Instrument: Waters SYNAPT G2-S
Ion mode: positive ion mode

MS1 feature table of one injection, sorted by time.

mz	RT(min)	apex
280.096	0.14	3.0e2
159.957	0.21	3.6e2
116.975	0.32	3.8e2
129.139	0.41	2.6e3
308.218	0.43	2.0e3
189.047	0.44	5.3e3
143.041	0.44	4.4e3
100.036	0.44	1.2e3
111.010	0.46	5.9e3
112.006	0.46	5.1e3
198.988	0.46	4.3e3
126.973	0.46	3.3e3
215.000	0.46	1.8e3
273.144	0.48	2.8e3
310.169	0.48	2.0e3
347.121	0.49	4.5e3
189.160	0.49	3.0e3
100.076	0.53	7.3e2
160.097	0.55	3.3e3
689.210	0.55	2.9e3
203.053	0.55	7.2e2
244.078	0.55	4.8e2
110.071	0.57	5.7e3
152.082	0.57	4.4e3
129.102	0.57	4.3e3
102.055	0.57	3.1e3
125.071	0.57	2.6e3
277.089	0.57	1.6e3
273.048	0.57	1.6e3
248.112	0.57	1.5e3
147.113	0.57	1.2e3
172.108	0.57	5.5e2
187.108	0.59	4.5e3
132.066	0.59	3.9e3
156.077	0.59	2.9e3
351.176	0.59	2.6e3
260.113	0.59	2.3e3
233.150	0.59	1.9e3
186.076	0.59	1.9e3
126.066	0.59	1.8e3
176.128	0.59	1.7e3
265.085	0.59	1.5e3
318.129	0.59	1.3e3
112.075	0.59	1.3e3
247.129	0.59	1.1e3
194.048	0.59	1.1e3
320.145	0.59	1.0e3
258.144	0.59	8.8e2
206.102	0.59	8.1e2
272.172	0.59	7.6e2
232.117	0.59	6.8e2
244.129	0.59	5.0e2
110.060	0.61	6.5e3
268.946	0.61	5.6e3
250.038	0.61	5.4e3
186.022	0.61	5.3e3
128.107	0.61	5.3e3
124.087	0.61	5.2e3
298.093	0.61	4.7e3
166.098	0.61	4.6e3
252.972	0.61	4.0e3
217.155	0.61	3.9e3
162.022	0.61	2.8e3
183.113	0.61	2.7e3
313.052	0.61	2.7e3
194.092	0.61	2.5e3
333.163	0.61	2.2e3
291.155	0.61	2.2e3
204.033	0.61	2.2e3
200.092	0.61	2.0e3
239.139	0.61	2.0e3
218.102	0.61	1.3e3
242.102	0.61	1.2e3
216.098	0.61	1.2e3
867.236	0.61	9.6e2
192.033	0.61	9.1e2
288.147	0.61	8.8e2
232.028	0.61	8.8e2
227.065	0.61	7.6e2
205.118	0.61	7.0e2
290.928	0.61	5.9e2
219.098	0.61	4.9e2
172.060	0.63	4.1e3
130.123	0.63	3.5e3
261.145	0.63	2.5e3
138.092	0.63	2.4e3
409.029	0.63	2.0e3
319.150	0.63	9.4e2
152.057	0.64	6.5e3
423.013	0.64	6.5e3
341.047	0.64	3.7e3
210.060	0.64	3.6e3
115.050	0.64	1.5e3
325.088	0.64	1.4e3
171.076	0.66	6.1e3
231.170	0.66	5.5e3
429.079	0.66	4.1e3
248.113	0.66	4.0e3
214.071	0.66	2.8e3
1029.290	0.66	2.5e3
195.076	0.66	2.3e3
258.097	0.66	2.3e3
253.080	0.66	2.0e3
273.155	0.66	1.8e3
139.097	0.66	1.7e3
991.337	0.66	1.6e3
413.104	0.66	1.5e3
244.092	0.66	1.1e3
261.096	0.66	9.0e2
302.135	0.66	7.1e2
163.043	0.66	4.5e2
527.157	0.68	6.4e3
154.097	0.68	5.7e3
101.060	0.68	3.2e3
314.084	0.68	2.7e3
391.026	0.68	2.4e3
409.074	0.68	2.2e3
269.054	0.68	2.0e3
238.072	0.68	2.0e3
459.074	0.68	1.6e3
286.091	0.68	1.2e3
241.081	0.68	1.2e3
395.096	0.68	1.1e3
422.165	0.68	9.5e2
325.113	0.68	9.0e2
289.139	0.68	8.1e2
274.092	0.68	8.1e2
294.118	0.68	5.5e2
315.155	0.68	5.3e2
337.089	0.69	7.0e3
155.045	0.69	6.0e3
223.108	0.69	5.1e3
157.097	0.69	4.8e3
189.123	0.69	3.8e3
125.034	0.69	3.4e3
269.074	0.69	3.2e3
245.077	0.69	2.8e3
111.055	0.69	2.8e3
175.119	0.69	2.7e3
185.092	0.69	2.3e3
156.077	0.69	1.8e3
289.175	0.69	1.6e3
281.110	0.69	1.4e3
167.045	0.69	1.4e3
178.087	0.69	1.0e3
148.040	0.69	9.9e2
114.091	0.69	5.2e2
145.050	0.71	5.6e3
351.158	0.71	5.4e3
126.066	0.71	5.3e3
168.065	0.71	5.1e3
331.161	0.71	5.0e3
142.086	0.71	4.7e3
302.087	0.71	4.7e3
112.050	0.71	4.6e3
172.097	0.71	4.2e3
124.039	0.71	3.5e3
203.139	0.71	3.3e3
154.050	0.71	3.1e3
154.086	0.71	2.9e3
216.123	0.71	2.8e3
410.075	0.71	2.7e3
219.134	0.71	2.7e3
112.112	0.71	2.7e3
152.070	0.71	2.6e3
156.102	0.71	2.6e3
276.108	0.71	2.6e3
196.072	0.71	2.3e3
242.114	0.71	2.0e3
196.108	0.71	1.9e3
307.079	0.71	1.3e3
174.113	0.71	1.3e3
190.107	0.71	1.1e3
202.107	0.71	9.4e2
224.140	0.71	8.4e2
240.086	0.71	7.9e2
153.066	0.71	7.3e2
185.128	0.71	7.0e2
141.103	0.71	6.3e2
359.192	0.71	6.3e2
155.081	0.73	6.8e3
290.124	0.73	6.3e3
424.181	0.73	6.1e3
138.055	0.73	5.4e3
244.118	0.73	4.8e3
141.066	0.73	4.8e3
259.078	0.73	3.6e3
442.191	0.73	3.0e3
240.134	0.73	3.0e3
364.062	0.73	3.0e3
280.139	0.73	2.5e3
381.117	0.73	2.2e3
186.112	0.73	2.0e3
406.181	0.73	1.8e3
453.124	0.73	1.8e3
291.104	0.73	1.7e3
226.070	0.73	1.7e3
319.160	0.73	1.7e3
137.060	0.73	1.6e3
272.113	0.73	1.6e3
